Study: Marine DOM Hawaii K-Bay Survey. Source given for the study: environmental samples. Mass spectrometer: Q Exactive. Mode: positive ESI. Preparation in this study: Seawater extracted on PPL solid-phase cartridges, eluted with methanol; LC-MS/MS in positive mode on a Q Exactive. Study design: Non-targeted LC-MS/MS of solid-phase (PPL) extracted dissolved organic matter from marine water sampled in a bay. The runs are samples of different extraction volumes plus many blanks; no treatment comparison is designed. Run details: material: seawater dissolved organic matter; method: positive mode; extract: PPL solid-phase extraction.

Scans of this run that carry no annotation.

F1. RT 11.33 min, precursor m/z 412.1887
371.163:999 | 372.166:273.

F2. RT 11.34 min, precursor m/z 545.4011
208.779:18 | 371.163:434 | 505.212:25 | 545.404:999.

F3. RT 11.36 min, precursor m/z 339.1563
81.070:24 | 83.086:44 | 95.085:81 | 97.101:29 | 109.101:38 | 123.117:24 | 142.938:999 | 143.938:26 | 175.149:26 | 184.889:41 | 339.157:894.

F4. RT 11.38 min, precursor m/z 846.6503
87.044:33 | 97.101:35 | 99.080:27 | 101.096:105 | 115.075:45 | 115.112:654 | 116.115:41 | 117.091:400 | 159.138:23 | 173.154:999 | 174.157:92 | 175.133:72 | 231.196:92 | 233.175:38 | 371.163:50 | 447.346:116 | 448.350:31.

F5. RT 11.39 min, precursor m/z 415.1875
116.053:999 | 117.056:47 | 119.086:256 | 120.089:25 | 172.115:907 | 173.119:86 | 243.072:45 | 300.142:27 | 374.164:132 | 415.188:675.

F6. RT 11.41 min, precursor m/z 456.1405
116.053:110 | 172.116:121 | 184.889:208 | 252.877:169 | 320.864:22 | 371.163:999 | 372.167:290 | 374.163:29 | 415.187:196 | 416.189:26.

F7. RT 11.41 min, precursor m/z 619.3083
142.939:14 | 239.087:15 | 265.102:9 | 499.361:145 | 500.364:51 | 539.350:13 | 619.310:999.

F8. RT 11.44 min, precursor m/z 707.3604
97.101:7 | 107.967:10 | 220.781:6 | 371.163:134 | 372.167:39 | 383.141:7 | 408.829:7 | 495.264:13 | 566.465:7 | 587.413:130 | 588.412:57 | 707.362:999.

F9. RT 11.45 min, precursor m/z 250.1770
80.948:51 | 81.070:46 | 107.967:64 | 181.949:71 | 182.895:67 | 210.085:54 | 247.198:48 | 250.178:999.

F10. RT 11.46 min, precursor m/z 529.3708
82.064:8 | 88.035:8 | 89.060:9 | 90.977:274 | 96.958:8 | 107.967:20 | 109.064:8 | 158.964:227 | 159.171:9 | 199.093:7 | 210.229:7 | 226.952:228 | 243.120:9 | 249.110:8 | 261.130:11 | 273.129:47 | 331.313:10 | 371.163:18 | 529.369:999.

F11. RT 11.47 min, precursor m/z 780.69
87.044:141 | 117.091:10 | 249.748:12 | 299.199:11 | 312.786:10 | 371.163:17 | 396.362:12 | 441.152:13 | 499.423:397 | 500.426:148 | 780.694:999.

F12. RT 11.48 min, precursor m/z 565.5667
87.044:21 | 90.977:305 | 158.964:381 | 226.952:655 | 281.295:303 | 282.278:999 | 283.282:177 | 299.305:229 | 300.308:56 | 309.286:21 | 309.326:265 | 310.282:47 | 310.309:955 | 311.313:251 | 327.337:213 | 328.340:54 | 362.926:38 | 371.162:92 | 372.169:24 | 565.562:129.

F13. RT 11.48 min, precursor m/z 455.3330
82.945:24 | 90.977:34 | 107.967:26 | 109.101:20 | 116.053:36 | 172.116:38 | 184.889:202 | 252.877:108 | 371.163:999 | 373.162:176 | 374.163:22 | 415.189:117 | 455.339:365.

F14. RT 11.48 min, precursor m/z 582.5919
90.977:69 | 107.967:30 | 158.964:72 | 226.952:96 | 243.941:38 | 281.295:377 | 282.278:999 | 283.282:206 | 299.305:288 | 300.308:58 | 537.535:203 | 538.538:116.

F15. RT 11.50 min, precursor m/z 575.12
371.163:999 | 372.167:217 | 439.151:216 | 440.153:59.

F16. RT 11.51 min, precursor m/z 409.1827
89.042:40 | 116.053:780 | 117.057:45 | 128.143:28 | 172.115:999 | 173.119:114 | 204.088:235 | 205.091:27.

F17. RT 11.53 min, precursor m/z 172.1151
100.112:78 | 116.053:99 | 128.143:29 | 130.061:999 | 130.159:26 | 131.064:41 | 131.162:32 | 172.113:42.

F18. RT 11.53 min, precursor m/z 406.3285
135.003:31 | 184.889:22 | 360.324:858 | 361.327:263 | 406.329:999.

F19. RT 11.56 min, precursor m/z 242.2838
85.101:138 | 86.104:8 | 90.977:97 | 106.951:35 | 107.967:268 | 156.051:7 | 158.964:9 | 175.034:9 | 184.889:9 | 242.284:999.

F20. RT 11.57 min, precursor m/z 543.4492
81.070:50 | 89.060:74 | 91.925:70 | 115.075:59 | 135.003:93 | 157.123:95 | 279.715:50 | 397.008:57 | 543.457:999.

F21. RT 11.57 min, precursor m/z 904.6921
87.044:41 | 97.101:39 | 99.080:34 | 101.096:109 | 115.075:45 | 115.112:642 | 116.115:42 | 117.091:394 | 118.094:21 | 159.138:28 | 173.154:999 | 174.157:88 | 175.133:70 | 231.195:99 | 233.175:35 | 371.163:22 | 447.347:122 | 448.350:34.

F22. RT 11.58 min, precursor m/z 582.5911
90.977:86 | 107.967:54 | 158.964:98 | 226.952:124 | 243.942:59 | 281.295:336 | 282.278:999 | 283.282:221 | 299.305:271 | 300.308:55 | 537.535:196 | 538.539:102.

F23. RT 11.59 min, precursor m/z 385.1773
90.977:26 | 104.008:24 | 107.967:165 | 109.101:28 | 181.949:36 | 207.960:22 | 292.760:23 | 324.326:353 | 325.328:48 | 368.389:136 | 385.179:999.

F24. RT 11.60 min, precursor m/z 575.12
90.977:24 | 371.163:999 | 372.166:280 | 439.150:242 | 440.152:73.

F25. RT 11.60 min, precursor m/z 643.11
87.044:208 | 90.977:119 | 158.964:39 | 226.952:41 | 371.163:999 | 372.166:226 | 439.150:307 | 440.153:84.

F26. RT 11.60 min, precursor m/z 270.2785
85.101:47 | 124.087:10 | 135.003:67 | 189.114:9 | 270.279:999.

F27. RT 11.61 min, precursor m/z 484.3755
83.049:19 | 107.086:9 | 125.060:111 | 126.063:10 | 145.101:9 | 163.112:232 | 164.115:32 | 181.122:178 | 182.126:21 | 203.104:40 | 221.114:17 | 304.260:190 | 305.263:44 | 484.376:999.

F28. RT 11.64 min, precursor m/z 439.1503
82.945:41 | 87.044:206 | 90.977:49 | 357.149:36 | 371.163:999 | 372.166:305 | 399.197:112.

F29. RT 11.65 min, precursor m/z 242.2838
85.101:116 | 90.977:107 | 106.951:29 | 107.967:308 | 158.965:12 | 175.034:7 | 197.202:6 | 201.114:7 | 242.284:999.

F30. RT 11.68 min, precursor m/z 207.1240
80.948:46 | 81.043:34 | 83.060:179 | 84.044:45 | 124.087:311 | 125.071:48 | 125.082:20 | 148.087:292 | 149.060:41 | 149.071:98 | 149.108:33 | 150.066:80 | 165.114:999 | 166.097:385 | 166.119:115 | 167.081:66 | 190.098:98 | 207.125:319.

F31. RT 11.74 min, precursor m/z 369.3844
80.948:84 | 86.097:26 | 90.977:95 | 107.967:88 | 158.964:39 | 324.326:999 | 325.329:322 | 369.385:664.

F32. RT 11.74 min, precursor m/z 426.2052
90.977:33 | 385.179:999 | 386.182:312.

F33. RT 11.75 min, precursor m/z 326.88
88.076:49 | 90.977:243 | 102.091:30 | 158.964:29 | 284.294:119 | 285.298:999 | 286.301:292.

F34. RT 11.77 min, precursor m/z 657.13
90.977:118 | 158.964:68 | 216.923:23 | 226.951:53 | 385.179:999 | 386.182:300 | 453.166:292 | 454.170:80 | 521.153:42.

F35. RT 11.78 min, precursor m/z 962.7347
87.044:56 | 97.101:42 | 99.080:34 | 101.096:123 | 115.075:51 | 115.112:604 | 116.115:43 | 117.091:449 | 118.094:22 | 159.138:27 | 173.154:999 | 174.157:89 | 175.133:65 | 231.195:90 | 233.175:32 | 385.179:40 | 447.347:125 | 448.350:61.

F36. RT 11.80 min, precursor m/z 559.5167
90.977:6 | 385.178:62 | 536.359:10 | 559.517:999.

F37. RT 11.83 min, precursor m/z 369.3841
80.948:48 | 90.977:83 | 107.967:62 | 158.964:34 | 324.326:999 | 325.329:325 | 353.343:31 | 369.385:559.

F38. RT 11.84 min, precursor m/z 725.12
87.044:70 | 90.977:55 | 158.965:45 | 226.951:41 | 385.178:999 | 386.182:247 | 453.166:267 | 454.169:74 | 521.153:109 | 522.157:34 | 685.435:90.

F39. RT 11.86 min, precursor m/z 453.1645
90.977:23 | 301.141:21 | 371.163:53 | 385.179:999 | 386.182:281 | 413.211:39 | 413.265:214.

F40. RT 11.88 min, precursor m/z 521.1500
87.044:25 | 90.977:42 | 91.057:69 | 149.045:34 | 167.055:105 | 168.056:23 | 169.052:28 | 239.095:22 | 299.061:118 | 300.061:84 | 301.059:186 | 302.059:33 | 346.974:48 | 361.027:22 | 385.179:999 | 386.182:299 | 417.034:24 | 453.167:78.

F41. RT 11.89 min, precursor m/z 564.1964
90.977:43 | 107.966:83 | 111.044:27 | 178.232:21 | 197.930:23 | 209.117:183 | 210.121:103 | 237.113:137 | 238.116:53 | 239.731:26 | 281.294:291 | 282.279:999 | 299.306:167 | 309.326:241 | 310.310:981 | 327.336:143 | 468.865:23 | 556.982:29 | 561.758:28.

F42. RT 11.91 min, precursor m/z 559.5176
90.977:9 | 101.071:79 | 142.939:13 | 357.148:6 | 385.177:48 | 439.338:19 | 559.517:999.

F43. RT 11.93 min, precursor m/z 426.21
90.977:30 | 385.179:999 | 386.182:329.

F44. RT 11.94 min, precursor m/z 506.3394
87.044:27 | 89.059:25 | 90.977:141 | 105.020:28 | 107.967:56 | 119.097:24 | 158.965:39 | 191.210:28 | 216.923:55 | 258.997:30 | 265.063:326 | 275.287:30 | 321.124:571 | 322.127:114 | 371.163:911 | 377.188:999 | 378.191:224 | 433.250:459 | 434.254:158 | 439.152:48 | 489.315:223 | 490.315:144.

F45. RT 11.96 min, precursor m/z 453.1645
80.948:26 | 90.977:35 | 371.163:176 | 372.166:40 | 385.178:999 | 386.182:292 | 413.209:134 | 413.267:58.

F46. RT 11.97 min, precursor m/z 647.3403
87.044:5 | 95.085:6 | 106.900:5 | 142.939:9 | 226.951:7 | 239.087:9 | 265.101:7 | 385.180:10 | 527.392:141 | 528.396:57 | 647.341:999.

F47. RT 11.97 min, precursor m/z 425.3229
357.147:31 | 385.179:999 | 425.323:430.

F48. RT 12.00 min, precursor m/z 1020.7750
87.044:107 | 90.977:21 | 97.101:26 | 99.080:42 | 101.096:129 | 115.075:87 | 115.112:595 | 117.091:437 | 158.964:27 | 173.154:999 | 174.157:101 | 175.133:112 | 226.953:39 | 231.196:51 | 447.347:104 | 502.450:25 | 687.642:23 | 976.189:25.

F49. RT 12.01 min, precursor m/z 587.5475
80.948:19 | 81.031:8 | 87.044:102 | 90.976:34 | 117.091:6 | 158.964:20 | 162.998:21 | 168.214:5 | 207.815:5 | 216.250:5 | 216.923:26 | 226.952:20 | 230.985:6 | 282.278:24 | 283.261:7 | 385.179:229 | 385.226:10 | 453.166:46 | 511.956:5 | 521.157:6 | 565.384:12 | 587.549:999.

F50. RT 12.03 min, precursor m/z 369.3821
80.948:55 | 90.977:78 | 107.967:53 | 324.326:999 | 325.329:322 | 369.385:562.

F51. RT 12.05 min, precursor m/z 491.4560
81.070:22 | 95.086:26 | 210.185:999 | 211.189:152 | 227.212:200 | 228.215:31 | 474.432:38 | 491.458:31.
